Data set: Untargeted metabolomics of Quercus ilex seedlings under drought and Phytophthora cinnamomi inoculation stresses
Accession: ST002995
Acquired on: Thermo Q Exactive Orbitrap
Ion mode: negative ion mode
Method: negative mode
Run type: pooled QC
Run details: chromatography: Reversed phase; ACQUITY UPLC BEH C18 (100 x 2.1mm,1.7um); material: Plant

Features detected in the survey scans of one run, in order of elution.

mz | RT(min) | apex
112.9395 | 13.15 | 4.3e5
206.9724 | 13.17 | 4.2e6
156.9294 | 13.17 | 1.0e6
178.8648 | 13.17 | 9.6e5
179.0139 | 13.17 | 5.9e5
136.8719 | 13.18 | 1.5e6
134.8750 | 13.18 | 1.5e6
527.4460 | 13.18 | 1.5e6
266.9099 | 13.18 | 1.4e6
154.9326 | 13.19 | 1.7e6
180.8618 | 13.19 | 1.2e6
318.8812 | 13.19 | 6.7e5
330.8781 | 13.19 | 4.8e5
200.9193 | 13.21 | 1.4e6
110.9428 | 13.21 | 7.0e5
272.8757 | 13.21 | 6.8e5
340.8629 | 13.21 | 6.7e5
206.8852 | 13.21 | 6.5e5
158.9282 | 13.21 | 6.4e5
280.9255 | 13.21 | 4.7e5
128.9594 | 13.21 | 4.4e5
208.9166 | 13.22 | 2.2e6
346.8858 | 13.22 | 1.3e6
204.8882 | 13.22 | 1.2e6
264.9339 | 13.22 | 9.0e5
180.9217 | 13.22 | 7.2e5
268.9067 | 13.22 | 7.1e5
250.8937 | 13.23 | 9.8e5
240.9429 | 13.23 | 8.4e5
302.8649 | 13.23 | 7.1e5
398.8564 | 13.23 | 6.1e5
208.8839 | 13.23 | 5.7e5
339.1991 | 13.23 | 5.3e5
278.8985 | 13.25 | 2.5e6
166.9935 | 13.25 | 2.4e6
154.9734 | 13.25 | 1.8e6
311.1682 | 13.25 | 1.8e6
297.1524 | 13.25 | 9.8e5
115.9960 | 13.25 | 8.9e5
265.1475 | 13.25 | 8.0e5
260.8876 | 13.25 | 7.1e5
252.8908 | 13.25 | 5.8e5
103.9765 | 13.25 | 5.3e5
254.8894 | 13.25 | 4.6e5
248.0796 | 13.26 | 2.8e6
146.9657 | 13.26 | 1.6e6
324.8681 | 13.26 | 6.8e5
168.9891 | 13.26 | 6.7e5
194.8594 | 13.26 | 6.6e5
238.8803 | 13.26 | 5.2e5
241.9133 | 13.26 | 5.1e5
152.9779 | 13.26 | 4.3e5
164.9269 | 13.28 | 3.9e6
246.8520 | 13.28 | 3.9e6
309.9005 | 13.28 | 2.4e6
250.8468 | 13.28 | 2.3e6
252.8446 | 13.28 | 1.3e6
240.9332 | 13.28 | 1.3e6
135.8943 | 13.28 | 1.3e6
191.9459 | 13.28 | 1.1e6
232.9143 | 13.28 | 9.2e5
158.9907 | 13.28 | 8.1e5
213.9104 | 13.28 | 6.8e5
300.9016 | 13.28 | 5.4e5
284.8857 | 13.28 | 4.8e5
232.8330 | 13.28 | 4.7e5
308.9207 | 13.28 | 4.5e5
231.8842 | 13.29 | 4.4e6
113.5537 | 13.29 | 3.8e6
136.8913 | 13.29 | 3.7e6
112.4213 | 13.29 | 3.7e6
230.9341 | 13.29 | 3.6e6
125.0005 | 13.29 | 3.5e6
246.9501 | 13.29 | 3.0e6
102.9566 | 13.29 | 2.1e6
176.8259 | 13.29 | 2.1e6
178.9628 | 13.29 | 1.7e6
233.8815 | 13.29 | 1.6e6
156.9249 | 13.29 | 1.6e6
111.9749 | 13.29 | 1.5e6
181.9469 | 13.29 | 1.4e6
166.9240 | 13.29 | 1.4e6
216.8984 | 13.29 | 1.3e6
126.9049 | 13.29 | 1.3e6
119.9464 | 13.29 | 1.2e6
79.9571 | 13.29 | 9.7e5
104.9537 | 13.29 | 9.0e5
208.9522 | 13.29 | 8.0e5
94.9806 | 13.29 | 7.7e5
123.0119 | 13.29 | 7.6e5
126.9527 | 13.29 | 7.5e5
113.5500 | 13.29 | 6.8e5
188.8657 | 13.29 | 5.7e5
292.9049 | 13.29 | 5.6e5
159.9649 | 13.29 | 5.3e5
268.8696 | 13.29 | 5.0e5
350.8927 | 13.29 | 4.3e5
113.5541 | 13.30 | 2.9e6
396.9549 | 13.30 | 2.1e6
112.4188 | 13.30 | 1.5e6
113.5561 | 13.30 | 1.5e6
112.4180 | 13.30 | 7.4e5
112.4166 | 13.30 | 6.8e5
112.4044 | 13.30 | 6.6e5
113.5707 | 13.30 | 6.6e5
112.4230 | 13.30 | 6.6e5
211.9178 | 13.30 | 6.1e5
108.9964 | 13.30 | 5.8e5
274.8867 | 13.30 | 5.3e5
330.9207 | 13.30 | 4.7e5
222.9152 | 13.30 | 4.7e5
305.0485 | 13.30 | 4.6e5
180.8993 | 13.30 | 4.5e5
293.0486 | 13.30 | 4.3e5
112.4206 | 13.31 | 2.4e6
154.9325 | 13.31 | 6.7e5
258.9155 | 13.31 | 6.5e5
178.9775 | 13.33 | 1.4e6
289.9339 | 13.33 | 5.6e5
154.9047 | 13.33 | 5.2e5
302.8650 | 13.33 | 4.7e5
284.9155 | 13.34 | 2.1e6
336.8867 | 13.34 | 1.5e6
212.9383 | 13.34 | 1.2e6
330.8698 | 13.34 | 9.4e5
96.9660 | 13.34 | 8.5e5
180.9307 | 13.34 | 5.0e5
236.8870 | 13.34 | 4.6e5
264.8815 | 13.35 | 7.7e5
232.9020 | 13.35 | 6.4e5
184.9434 | 13.35 | 5.3e5
260.8877 | 13.35 | 4.8e5
210.8837 | 13.37 | 1.6e6
184.9567 | 13.37 | 1.1e6
212.8815 | 13.37 | 1.1e6
227.9125 | 13.37 | 1.1e6
250.9438 | 13.37 | 1.0e6
434.8641 | 13.38 | 5.5e5
177.9567 | 13.38 | 4.5e5
138.8599 | 13.38 | 4.2e5
136.8630 | 13.39 | 2.5e6
270.8889 | 13.39 | 9.2e5
110.9851 | 13.39 | 8.8e5
203.8887 | 13.39 | 4.9e5
98.9737 | 13.42 | 1.3e6
315.8447 | 13.45 | 1.5e6
345.8343 | 13.45 | 1.3e6
346.8422 | 13.45 | 7.4e5
293.8632 | 13.46 | 2.7e6
443.8117 | 13.46 | 1.0e6
413.8218 | 13.46 | 4.2e5
358.8192 | 13.48 | 7.2e5
278.8551 | 13.48 | 4.8e5
247.8576 | 13.49 | 3.8e6
256.8734 | 13.49 | 9.3e5
465.7938 | 13.49 | 6.3e5
410.7905 | 13.49 | 4.9e5
354.8499 | 13.49 | 4.6e5
367.8162 | 13.50 | 4.6e5
167.0347 | 13.53 | 4.5e5
202.9068 | 13.56 | 5.9e5
391.8399 | 13.57 | 7.3e5
284.8683 | 13.57 | 7.0e5
96.9663 | 13.63 | 8.5e5
113.5551 | 13.63 | 6.9e5
191.0195 | 13.67 | 4.5e5
112.9815 | 13.68 | 2.3e6
75.0086 | 13.69 | 7.0e5
112.4197 | 13.75 | 6.3e5
203.9058 | 13.75 | 5.8e5
247.8483 | 13.77 | 6.4e5
241.8829 | 13.81 | 9.3e5
314.8956 | 13.81 | 6.4e5
89.0243 | 13.83 | 1.0e6
292.9231 | 13.91 | 2.9e6
194.9369 | 13.91 | 1.9e6
216.9191 | 13.91 | 1.6e6
137.0242 | 13.91 | 1.2e6
98.9737 | 13.91 | 1.2e6
151.0398 | 13.91 | 9.6e5
98.9557 | 13.91 | 9.0e5
113.0242 | 13.92 | 4.2e5
112.4201 | 13.98 | 6.6e5
113.5554 | 13.98 | 5.4e5
113.5557 | 14.00 | 6.0e5
113.5559 | 14.11 | 5.9e5
113.5535 | 14.14 | 4.5e5
113.5551 | 14.18 | 7.5e5
112.9811 | 14.20 | 2.1e6
113.0242 | 14.21 | 4.3e5
112.4195 | 14.24 | 7.6e5
113.5559 | 14.24 | 7.6e5
112.9815 | 14.25 | 2.2e6
112.9819 | 14.31 | 2.2e6
75.0086 | 14.31 | 6.8e5
113.5548 | 14.31 | 6.2e5
112.9896 | 14.48 | 2.1e6
112.9816 | 14.54 | 2.2e6
112.9818 | 14.55 | 3.0e6
112.4187 | 14.55 | 5.5e5
113.5557 | 14.59 | 8.0e5
96.9661 | 14.59 | 6.1e5
112.4197 | 14.62 | 7.9e5
113.5547 | 14.63 | 7.2e5
96.9664 | 14.69 | 5.7e5
113.0250 | 14.84 | 4.4e5
112.4196 | 14.93 | 5.9e5
113.5554 | 14.93 | 5.7e5
